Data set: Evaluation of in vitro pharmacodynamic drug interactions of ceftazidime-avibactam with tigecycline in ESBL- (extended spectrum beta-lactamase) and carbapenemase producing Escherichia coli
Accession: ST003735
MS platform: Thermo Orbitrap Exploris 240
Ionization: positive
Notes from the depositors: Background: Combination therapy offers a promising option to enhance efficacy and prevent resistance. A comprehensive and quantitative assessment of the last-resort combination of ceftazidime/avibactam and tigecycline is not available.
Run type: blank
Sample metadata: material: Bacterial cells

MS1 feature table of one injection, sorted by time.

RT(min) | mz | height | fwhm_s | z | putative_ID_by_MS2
3.35 | 118.0861 | 6.5e5 | 12 | - |
3.35 | 86.0963 | 5.1e5 | 6 | - | C5H12N+
3.35 | 150.0581 | 4.9e5 | 37 | - | C5H11NO2S [M+H]+
3.35 | 70.0650 | 4.5e5 | 21 | - |
3.37 | 116.0704 | 2.8e6 | 18 | - |
3.39 | 122.0810 | 7.9e5 | 6 | - |
3.52 | 116.0704 | 1.3e6 | 4 | - |
3.55 | 118.0861 | 5.5e5 | 6 | - |
3.55 | 86.0962 | 4.3e5 | 17 | - | C5H12N+
3.69 | 122.0810 | 9.7e5 | 7 | - |
3.76 | 60.0443 | 4.7e5 | 13 | - |
3.88 | 116.0704 | 2.2e6 | 14 | - |
3.99 | 60.0443 | 5.3e5 | 6 | - |
4.03 | 86.0963 | 4.7e5 | 6 | - | C5H12N+
4.05 | 116.0705 | 2.1e6 | 5 | - |
4.09 | 116.0704 | 2.6e6 | 6 | 1 |
4.09 | 132.1017 | 9.7e5 | 18 | - |
4.09 | 166.0860 | 7.7e5 | 23 | - |
4.09 | 118.0861 | 6.7e5 | 27 | - |
4.09 | 60.0443 | 5.3e5 | 5 | - |
4.09 | 150.0581 | 4.3e5 | 9 | - |
4.11 | 122.0810 | 1.1e6 | 24 | - |
4.17 | 86.0963 | 5.1e5 | 36 | - | C5H12N+
4.17 | 60.0443 | 4.7e5 | 6 | - |
4.26 | 60.0443 | 4.8e5 | 7 | - |
4.26 | 150.0581 | 4.5e5 | 9 | - | C5H12NO2S+
4.32 | 116.0704 | 2.1e6 | 4 | - |
4.35 | 116.0704 | 2.1e6 | 16 | - | C5H10NO2+
4.35 | 166.0860 | 6.4e5 | 6 | - |
4.35 | 118.0861 | 5.3e5 | 48 | - |
4.62 | 116.0705 | 1.7e6 | 6 | - | C5H10NO2+
4.65 | 122.0810 | 8.2e5 | 22 | - |
4.80 | 166.0860 | 5.8e5 | 7 | - | C9H12NO2+
5.05 | 117.1021 | 7.1e5 | 5 | 1 | C5H13N2O+
5.23 | 86.0963 | 4.3e5 | 5 | - | C5H12N+
5.25 | 116.0704 | 2.2e6 | 7 | - |
5.25 | 132.1017 | 8.9e5 | 58 | - |
5.25 | 166.0860 | 6.7e5 | 50 | - | C9H11NO2 [M+H]+
5.31 | 116.0705 | 1.5e6 | 4 | - |
5.34 | 116.0704 | 1.6e6 | 5 | - |
5.38 | 122.0810 | 8.2e5 | 11 | - |
5.52 | 122.0810 | 7.0e5 | 7 | - |
5.61 | 116.0704 | 1.9e6 | 11 | - |
5.61 | 132.1017 | 7.5e5 | 20 | - |
5.61 | 118.0861 | 6.2e5 | 13 | - |
5.69 | 118.0860 | 7.3e5 | 3 | - |
5.72 | 118.0860 | 7.5e5 | 4 | - |
5.74 | 132.1017 | 7.5e5 | 3 | - |
5.75 | 166.0860 | 6.0e5 | 14 | - |
5.78 | 118.0860 | 9.4e5 | 7 | 1 |
5.91 | 122.0809 | 6.3e5 | 4 | - |
5.92 | 132.1017 | 7.9e5 | 52 | - | C6H14NO2+
5.92 | 166.0860 | 6.3e5 | 19 | - | C9H11NO2 [M+H]+
6.00 | 116.0704 | 2.1e6 | 15 | - |
6.09 | 116.0704 | 1.7e6 | 3 | - |
6.17 | 116.0705 | 1.7e6 | 6 | - |
6.18 | 60.0555 | 4.6e5 | 3 | - |
6.27 | 60.0555 | 2.4e6 | 6 | 1 |
6.29 | 116.0704 | 2.0e6 | 13 | - | C5H10NO2+
6.29 | 122.0810 | 8.3e5 | 10 | - |
6.29 | 118.0861 | 6.0e5 | 39 | - |
6.32 | 60.0555 | 9.8e5 | 6 | 1 |
6.44 | 116.0704 | 2.0e6 | 4 | - |
6.44 | 122.0810 | 8.2e5 | 14 | - |
6.52 | 116.0704 | 1.6e6 | 4 | - |
6.60 | 122.0810 | 7.0e5 | 3 | - |
6.60 | 118.0861 | 5.2e5 | 14 | - |
6.66 | 116.0704 | 1.8e6 | 12 | - |
6.71 | 122.0810 | 7.9e5 | 21 | - |
6.79 | 116.0704 | 1.9e6 | 12 | - |
6.79 | 166.0860 | 5.4e5 | 13 | - | C9H12NO2+
6.79 | 86.0963 | 4.3e5 | 13 | - | C5H12N+
6.87 | 106.0861 | 7.0e5 | 3 | - | Diethanolamine, C4H11NO2 [M+H]+
6.87 | 118.0861 | 4.9e5 | 10 | - |
6.90 | 106.0861 | 7.3e5 | 4 | - | Diethanolamine, C4H11NO2 [M+H]+
6.92 | 106.0861 | 1.0e6 | 3 | - | Diethanolamine, C4H11NO2 [M+H]+
6.96 | 106.0861 | 1.1e6 | 3 | 1 | Diethanolamine, C4H11NO2 [M+H]+
6.99 | 116.0704 | 1.9e6 | 9 | - |
6.99 | 122.0810 | 8.3e5 | 6 | - |
6.99 | 118.0861 | 5.4e5 | 6 | - |
7.01 | 106.0861 | 1.1e6 | 4 | - | Diethanolamine, C4H11NO2 [M+H]+
7.04 | 132.1017 | 7.0e5 | 29 | - | C6H14NO2+
7.06 | 116.0705 | 1.4e6 | 6 | - |
7.06 | 122.0811 | 6.2e5 | 7 | - |
7.30 | 122.0810 | 7.4e5 | 5 | - |
7.30 | 118.0861 | 5.4e5 | 26 | - |
7.35 | 122.0810 | 8.1e5 | 8 | - |
7.51 | 124.9224 | 8.9e5 | 4 | - |
7.57 | 122.9243 | 1.2e7 | 6 | 1 |
7.57 | 290.8468 | 1.1e7 | 7 | 1 |
7.57 | 206.8856 | 7.8e6 | 7 | 1 |
7.57 | 542.7306 | 3.5e6 | 6 | 1 |
7.57 | 458.7694 | 2.9e6 | 7 | 1 |
7.57 | 116.0704 | 2.7e6 | 6 | - |
7.57 | 626.6916 | 1.2e6 | 6 | 1 |
7.57 | 710.6527 | 9.1e5 | 6 | 1 |
7.57 | 794.6138 | 5.9e5 | 6 | 1 |
7.57 | 374.8082 | 5.8e5 | 6 | 1 |
7.60 | 116.0704 | 3.3e6 | 5 | - |
7.60 | 122.0810 | 1.6e6 | 6 | - |
